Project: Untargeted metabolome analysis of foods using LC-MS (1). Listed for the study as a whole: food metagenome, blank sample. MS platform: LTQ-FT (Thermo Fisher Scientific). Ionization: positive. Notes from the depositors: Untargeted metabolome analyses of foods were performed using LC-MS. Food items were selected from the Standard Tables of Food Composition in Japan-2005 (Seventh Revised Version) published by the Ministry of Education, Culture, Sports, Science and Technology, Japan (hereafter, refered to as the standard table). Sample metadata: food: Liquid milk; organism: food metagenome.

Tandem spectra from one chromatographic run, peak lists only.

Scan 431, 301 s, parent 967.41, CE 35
563.775:721
933.831:999

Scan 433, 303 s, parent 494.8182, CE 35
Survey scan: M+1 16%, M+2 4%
453.896:999
470.764:10
471.466:89

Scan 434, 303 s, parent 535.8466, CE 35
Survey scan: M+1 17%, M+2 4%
363.784:566
494.734:999

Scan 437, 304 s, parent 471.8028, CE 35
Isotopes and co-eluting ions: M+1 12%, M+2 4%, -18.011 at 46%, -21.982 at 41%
225.950:422
403.254:999
405.071:247
419.328:552
430.825:217
449.788:212
451.383:199
455.133:951
463.534:779
466.426:377

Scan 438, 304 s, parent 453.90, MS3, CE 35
319.864:24
363.861:999
381.497:22
397.578:12
408.209:51
409.049:204

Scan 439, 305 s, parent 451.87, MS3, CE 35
362.212:470
364.059:284
378.065:600
428.526:999

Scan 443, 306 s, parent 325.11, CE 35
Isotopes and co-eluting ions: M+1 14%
212.171:12
225.176:14
253.063:11
268.169:999
269.148:909
270.939:47
288.963:212
302.007:12
304.372:12
307.158:39

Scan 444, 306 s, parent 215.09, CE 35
100.911:16
151.040:14
154.973:22
169.092:67
173.840:14
179.059:67
185.097:11
187.069:49
197.035:999

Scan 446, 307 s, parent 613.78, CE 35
477.070:546
523.816:999
540.658:206
595.490:717

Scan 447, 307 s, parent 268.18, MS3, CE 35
184.100:21
212.052:999
252.101:81

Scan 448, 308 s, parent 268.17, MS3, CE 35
148.935:19
184.306:16
212.129:999
213.221:46
252.265:15

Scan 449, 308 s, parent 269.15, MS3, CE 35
119.936:14
121.005:12
165.991:13
184.866:25
212.107:343
213.167:999
253.174:114

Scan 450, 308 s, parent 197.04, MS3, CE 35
82.980:57
97.178:49
110.948:152
122.877:96
132.928:62
151.032:195
155.244:89
161.058:229
169.035:999
179.032:889

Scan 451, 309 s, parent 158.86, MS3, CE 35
96.933:999
98.895:29
114.818:184
116.831:74
117.845:42
128.999:35
141.006:30

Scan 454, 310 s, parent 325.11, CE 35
144.912:12
162.874:26
212.025:34
213.074:35
253.149:15
268.171:999
269.260:944
270.990:29
288.768:201
307.111:57

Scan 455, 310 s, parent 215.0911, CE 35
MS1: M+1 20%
100.936:15
140.933:12
151.123:28
168.920:46
173.008:13
174.057:14
179.030:34
187.082:26
197.094:999

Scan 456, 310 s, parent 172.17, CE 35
89.990:18
130.895:999
143.981:42
149.034:31
154.010:329

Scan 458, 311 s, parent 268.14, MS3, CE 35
184.002:11
212.035:999
252.133:65

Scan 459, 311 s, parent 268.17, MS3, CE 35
120.008:11
196.967:11
212.111:999
213.275:45
252.254:100

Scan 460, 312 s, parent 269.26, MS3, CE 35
197.388:29
212.031:354
213.107:999
253.079:71

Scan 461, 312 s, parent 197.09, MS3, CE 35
107.085:48
110.944:162
123.022:66
138.987:51
150.975:245
152.972:54
161.148:235
167.107:44
169.112:782
179.084:999

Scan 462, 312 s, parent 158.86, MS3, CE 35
96.899:999
114.841:200
117.945:90
128.937:32
138.724:23

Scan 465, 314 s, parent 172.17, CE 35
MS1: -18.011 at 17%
58.918:16
65.979:16
111.054:16
111.889:18
115.968:20
130.922:999
144.062:28
150.971:18
153.967:267
154.964:59

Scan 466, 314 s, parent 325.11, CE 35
162.893:26
212.136:19
213.052:32
251.107:11
258.877:14
268.129:993
269.188:999
271.070:63
289.024:82
307.139:31

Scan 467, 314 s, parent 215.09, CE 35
141.078:15
150.992:39
153.046:15
159.129:11
168.976:54
170.824:12
179.010:38
186.912:16
197.046:999

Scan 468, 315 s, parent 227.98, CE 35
97.935:14
158.016:13
172.219:14
186.867:999
192.076:25
204.932:22
207.262:36
208.012:15
209.134:39
210.085:77

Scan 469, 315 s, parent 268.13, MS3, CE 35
184.045:13
212.091:999
252.192:77

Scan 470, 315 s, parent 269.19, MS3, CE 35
122.119:20
150.134:12
184.233:16
196.057:12
212.129:347
213.021:999
225.004:16
253.292:41

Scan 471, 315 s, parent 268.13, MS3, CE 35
109.092:32
121.099:60
180.133:12
184.013:19
212.122:999
213.146:45
252.233:94

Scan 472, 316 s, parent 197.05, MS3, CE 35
109.049:52
110.955:162
123.031:145
133.213:96
136.983:149
150.905:313
160.969:473
166.929:56
169.076:911
179.047:999

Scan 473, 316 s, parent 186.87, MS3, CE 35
96.710:137
114.833:217
124.921:369
142.974:385
145.838:999
159.202:12
163.636:123

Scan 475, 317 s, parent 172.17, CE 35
130.851:999
148.872:126
151.000:309
152.147:130
155.173:99

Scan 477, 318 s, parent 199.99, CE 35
158.886:999
181.922:32

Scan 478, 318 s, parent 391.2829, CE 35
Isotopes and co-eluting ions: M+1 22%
148.993:999
149.887:371
167.019:356
167.981:113
278.879:150
280.041:522
313.907:71
330.343:63
351.105:434
374.116:64

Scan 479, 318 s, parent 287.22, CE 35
82.938:43
125.009:179
126.875:38
197.039:126
227.920:48
240.971:171
245.789:280
257.072:95
269.182:999

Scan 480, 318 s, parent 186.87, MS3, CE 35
96.834:221
114.877:463
124.798:488
131.159:59
141.018:42
142.918:514
145.918:999
163.817:99

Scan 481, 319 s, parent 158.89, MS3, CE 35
53.350:12
96.888:999
114.840:377
137.745:16
140.568:39

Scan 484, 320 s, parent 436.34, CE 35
149.032:12
279.188:15
359.944:11
362.094:45
378.054:30
391.141:999
394.373:32
395.319:56
405.912:27
427.474:36

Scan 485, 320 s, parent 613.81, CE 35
361.366:784
580.489:999
594.988:912

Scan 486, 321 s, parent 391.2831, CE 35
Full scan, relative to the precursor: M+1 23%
149.058:999
149.949:852
167.057:123
167.807:188
260.099:101
260.719:360
261.736:243
278.974:288
279.938:911
297.015:229

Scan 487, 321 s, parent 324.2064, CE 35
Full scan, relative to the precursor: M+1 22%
127.073:14
211.943:13
213.208:26
268.202:215
269.186:999
271.103:22
279.025:15
288.901:178
307.071:51
309.320:13

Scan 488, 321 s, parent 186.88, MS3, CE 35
96.917:133
114.846:332
124.962:280
131.076:34
142.960:496
145.946:999
156.875:13
158.815:30
163.923:85
168.919:49

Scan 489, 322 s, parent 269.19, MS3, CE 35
167.020:10
185.061:15
212.063:256
213.133:999
253.067:51

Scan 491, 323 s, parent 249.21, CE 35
116.894:62
173.054:999
174.992:94
190.971:28
193.008:33
202.986:133
207.924:44
221.032:32
229.033:37
230.891:204

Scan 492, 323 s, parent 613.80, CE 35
535.923:163
585.124:351
586.181:140
592.007:999
605.716:185

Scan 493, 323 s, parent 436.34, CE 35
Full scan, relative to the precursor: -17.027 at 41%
148.930:45
255.914:19
259.759:14
278.936:58
300.080:16
308.792:19
357.192:37
390.111:96
391.085:999
395.331:36

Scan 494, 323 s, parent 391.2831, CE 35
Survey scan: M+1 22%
144.979:85
149.007:756
149.971:709
196.774:54
260.826:78
279.183:464
280.044:999
346.822:179
370.153:92
383.263:158

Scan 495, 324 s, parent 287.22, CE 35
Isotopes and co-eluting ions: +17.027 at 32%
125.098:212
175.084:98
187.183:366
199.166:82
214.883:159
222.942:157
242.094:298
245.006:152
245.830:283
269.086:999

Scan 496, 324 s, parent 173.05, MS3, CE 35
58.995:999
95.765:420
114.538:997
117.043:616

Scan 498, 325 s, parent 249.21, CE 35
116.928:155
123.116:41
173.073:999
174.896:62
193.015:35
203.050:125
205.142:25
208.088:66
220.909:26
231.090:129

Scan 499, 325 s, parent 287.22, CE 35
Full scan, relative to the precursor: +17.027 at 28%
122.836:204
174.994:365
199.216:796
221.052:253
223.021:258
225.018:230
242.903:237
245.857:616
258.935:298
269.155:999

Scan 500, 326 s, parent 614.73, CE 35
335.488:75
465.914:150
514.068:951
606.738:999

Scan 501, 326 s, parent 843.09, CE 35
306.502:912
407.589:757
493.896:999

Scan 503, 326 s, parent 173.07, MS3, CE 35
59.126:77
117.074:999

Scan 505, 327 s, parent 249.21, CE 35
114.949:152
132.845:36
135.137:36
172.950:999
175.083:65
191.117:48
193.152:52
203.089:98
230.980:127
231.875:50

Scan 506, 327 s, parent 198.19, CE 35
80.924:285
82.934:592
92.882:481
99.968:300
106.915:292
121.030:741
156.915:494
162.833:597
179.952:999
185.789:290

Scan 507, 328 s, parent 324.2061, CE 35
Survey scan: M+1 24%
145.092:11
163.038:22
213.227:22
259.121:23
268.142:219
269.270:999
271.050:32
278.851:11
288.782:189
307.058:51

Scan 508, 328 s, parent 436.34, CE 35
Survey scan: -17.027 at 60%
315.948:25
326.917:91
377.081:46
378.393:21
390.418:108
391.072:999
394.997:39
416.445:107
434.044:200

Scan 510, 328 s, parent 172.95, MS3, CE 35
114.804:999
117.094:851

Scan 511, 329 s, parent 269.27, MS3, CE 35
173.614:47
183.073:38
212.044:646
213.115:999
253.241:206

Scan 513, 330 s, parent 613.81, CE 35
249.318:305
297.964:999
299.040:223

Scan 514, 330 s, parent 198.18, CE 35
68.923:225
80.880:197
82.956:337
92.943:152
96.951:250
113.891:197
156.130:273
156.897:765
171.141:210
180.030:999

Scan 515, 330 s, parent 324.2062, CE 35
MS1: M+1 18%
162.987:17
213.187:21
252.999:19
268.304:276
269.286:999
271.020:40
279.982:11
280.832:18
288.866:144
307.094:21

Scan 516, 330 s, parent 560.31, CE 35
477.817:261
547.497:999

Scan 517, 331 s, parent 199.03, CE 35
68.943:43
72.070:56
84.966:37
95.005:66
97.026:80
110.905:80
153.006:38
157.857:999
162.995:73
181.080:401

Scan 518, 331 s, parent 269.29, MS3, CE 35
150.156:11
185.055:19
198.225:13
212.127:287
213.171:999
253.105:75

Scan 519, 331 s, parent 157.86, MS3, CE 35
106.944:30
116.884:999

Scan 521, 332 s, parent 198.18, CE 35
80.906:538
82.985:467
93.072:297
107.040:580
111.116:290
114.063:276
120.994:371
133.129:277
156.865:999
179.939:636

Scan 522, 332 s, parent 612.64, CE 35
355.171:62
533.255:78
566.100:178
571.092:999

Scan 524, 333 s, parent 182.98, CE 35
111.001:23
141.870:999
159.601:17
162.476:14
165.098:74

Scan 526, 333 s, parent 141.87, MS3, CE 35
97.907:999
113.939:81

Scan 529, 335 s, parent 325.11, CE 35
162.898:20
212.196:34
213.058:18
224.071:19
268.199:999
269.197:842
269.803:19
283.166:31
289.000:124
307.149:38

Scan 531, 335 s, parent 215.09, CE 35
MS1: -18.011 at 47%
151.002:27
166.827:10
169.155:28
186.932:30
197.119:999

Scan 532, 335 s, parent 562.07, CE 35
417.507:999

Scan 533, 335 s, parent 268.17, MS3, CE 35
166.086:11
212.088:999
252.202:45

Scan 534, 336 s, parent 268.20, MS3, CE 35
212.176:999
213.448:243
252.136:458

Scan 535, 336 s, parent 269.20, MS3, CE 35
149.152:13
157.380:23
185.152:10
212.091:141
213.146:999
241.462:22
253.132:111

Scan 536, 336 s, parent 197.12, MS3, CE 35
111.103:101
123.144:134
124.914:107
129.003:165
151.068:999
161.114:491
169.047:985
179.165:234

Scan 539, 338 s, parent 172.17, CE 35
112.925:83
116.093:51
130.860:999
141.966:61
151.075:55
152.091:42
154.071:276

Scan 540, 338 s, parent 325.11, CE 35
162.894:12
184.138:15
212.122:26
212.993:24
268.175:999
269.210:846
271.066:38
289.008:84
307.064:16

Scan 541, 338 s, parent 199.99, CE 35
153.836:16
158.918:999

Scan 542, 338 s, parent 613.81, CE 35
225.478:999

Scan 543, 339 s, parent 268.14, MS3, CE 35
183.947:16
212.060:999
252.137:79

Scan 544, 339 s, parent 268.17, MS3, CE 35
196.325:15
210.436:57
212.110:999
252.048:51

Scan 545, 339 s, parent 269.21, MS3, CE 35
212.130:377
213.171:999
225.270:30
253.013:73

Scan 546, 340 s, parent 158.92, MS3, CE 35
96.859:999
114.784:313
118.050:13
128.977:27

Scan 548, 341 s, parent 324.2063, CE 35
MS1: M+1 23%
212.058:34
268.159:999

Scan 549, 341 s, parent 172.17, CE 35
125.964:68
130.795:999

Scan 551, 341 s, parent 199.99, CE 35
69.878:10
158.933:999
182.197:17

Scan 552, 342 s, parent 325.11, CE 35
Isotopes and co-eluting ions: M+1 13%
145.070:10
211.925:13
240.128:14
253.144:14
258.967:13
268.159:771
269.268:999
270.934:29
288.864:134
307.060:25

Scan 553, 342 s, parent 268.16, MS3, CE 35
166.096:18
212.065:999
252.103:96

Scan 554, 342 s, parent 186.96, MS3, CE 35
96.586:191
114.937:478
124.878:336
142.641:848
146.022:999
163.877:207

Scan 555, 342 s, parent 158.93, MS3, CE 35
96.901:999
114.894:176
117.837:33
131.029:15
141.068:18

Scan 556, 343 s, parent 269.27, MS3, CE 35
150.067:10
183.872:45
197.180:14
212.142:314
213.085:999
253.060:79

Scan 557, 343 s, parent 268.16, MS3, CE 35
184.219:39
212.147:999
213.252:43
241.015:31
252.111:86

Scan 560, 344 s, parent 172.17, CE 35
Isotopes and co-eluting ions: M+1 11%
85.067:18
112.041:39
113.049:76
113.920:21
115.973:51
128.963:21
130.829:999
135.854:56
153.806:184

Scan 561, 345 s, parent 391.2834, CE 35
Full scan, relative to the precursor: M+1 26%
120.881:182
148.920:999
149.969:580
166.969:438
278.852:285
280.113:197
350.942:339
358.419:88
360.266:115
374.420:106

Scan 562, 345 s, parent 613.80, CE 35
457.120:999
566.945:294
590.342:404

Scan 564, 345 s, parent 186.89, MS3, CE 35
55.727:19
96.873:169
114.817:394
124.875:506
128.854:34
135.845:43
142.976:385
145.802:999
158.860:14
163.902:77

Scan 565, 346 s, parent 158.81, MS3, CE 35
70.878:44
96.877:999
107.015:49
114.719:438
128.832:62
